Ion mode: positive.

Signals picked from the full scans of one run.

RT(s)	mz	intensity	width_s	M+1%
72	238.963	2.1e1	13	-
77	158.971	3.9e1	20	-
77	154.974	2.4e1	8	-
78	143.001	2.6e1	12	-
79	139.994	2.9e1	9	-
80	118.092	1.5e2	5	-
80	281.065	2.4e1	9	-
83	187.995	8.5e1	6	-
83	494.005	2.4e1	7	-
84	115.971	8.3e1	6	-
84	192.974	4.1e1	7	-
84	117.967	3.3e1	6	-
84	159.998	2.6e1	4	-
85	141.969	4.3e1	8	-
89	157.982	1.4e2	4	-
89	159.975	7.3e1	6	-
89	172.986	2.9e1	9	-
90	308.104	5.6e2	5	18
90	179.053	3.6e1	10	-
91	139.009	4.1e1	7	-
91	201.973	3.4e1	7	-
91	277.040	3.3e1	5	-
91	100.513	2.6e1	20	-
92	289.991	9.2e1	8	-
92	440.999	7.2e1	5	-
92	129.026	5.2e1	6	-
92	291.982	5.2e1	7	-
92	688.036	4.9e1	5	-
92	294.976	3.5e1	9	-
93	683.018	2.7e1	4	-
94	493.998	2.5e2	5	14
94	196.056	1.7e2	6	-
94	358.116	1.2e2	7	-
94	146.071	5.3e1	5	-
94	492.002	3.3e1	6	-
94	497.994	2.9e1	7	-
95	494.996	6.5e1	6	-
95	178.044	5.1e1	6	-
96	158.967	4.1e1	9	-
97	139.996	3.9e1	11	-
97	141.965	3.7e1	12	-
97	114.966	2.0e1	5	-
98	143.967	1.8e2	123	-
101	231.989	4.0e1	10	-
101	301.998	2.6e1	6	-
101	281.064	2.1e1	21	-
102	213.974	3.1e2	10	11
102	255.002	2.8e2	10	-
102	256.988	2.5e2	9	-
102	215.967	1.6e2	10	-
102	326.982	1.6e2	9	20
102	228.980	8.5e1	5	-
102	130.056	8.0e1	7	-
102	258.995	3.2e1	11	-
102	297.101	2.4e1	6	-
103	229.979	2.5e1	9	-
104	169.984	4.5e1	8	-
104	217.970	3.0e1	8	-
105	228.978	8.1e1	9	-
105	211.975	4.8e1	7	-
105	185.981	2.6e1	12	-
108	101.971	6.1e1	55	-
109	184.995	7.2e1	40	-
109	114.969	2.0e1	8	-
110	186.977	6.6e1	17	-
111	424.121	8.4e1	6	-
113	141.968	4.6e1	45	-
113	140.960	2.5e1	12	-
114	297.098	3.2e1	24	-
115	182.090	2.7e2	4	-
115	165.063	1.3e2	3	-
115	307.092	1.3e2	7	-
117	145.962	8.3e1	29	-
117	141.003	7.0e1	120	-
118	318.078	2.4e1	5	-
119	132.107	4.0e2	3	9
120	143.001	2.0e1	5	-
121	133.982	2.3e1	13	-
122	138.986	3.6e1	23	-
124	132.107	3.9e2	4	-
126	142.996	2.9e1	8	-
128	117.968	4.4e1	21	-
130	182.970	2.6e1	22	-
133	186.968	4.8e1	10	-
133	180.096	3.5e1	4	-
134	113.969	2.5e1	44	-
137	154.974	3.0e1	54	-
139	137.970	2.6e1	63	-
142	146.067	4.6e1	4	-
145	146.071	1.6e2	3	-
145	129.045	2.2e1	3	-
152	138.984	3.6e1	11	-
152	297.096	2.1e1	19	-
153	133.983	3.5e1	35	-
153	140.960	3.2e1	41	-
153	100.015	2.4e1	11	-
154	139.997	4.3e1	21	-
155	166.093	4.2e2	3	-
155	120.087	2.2e2	3	-
155	145.959	6.3e1	11	-
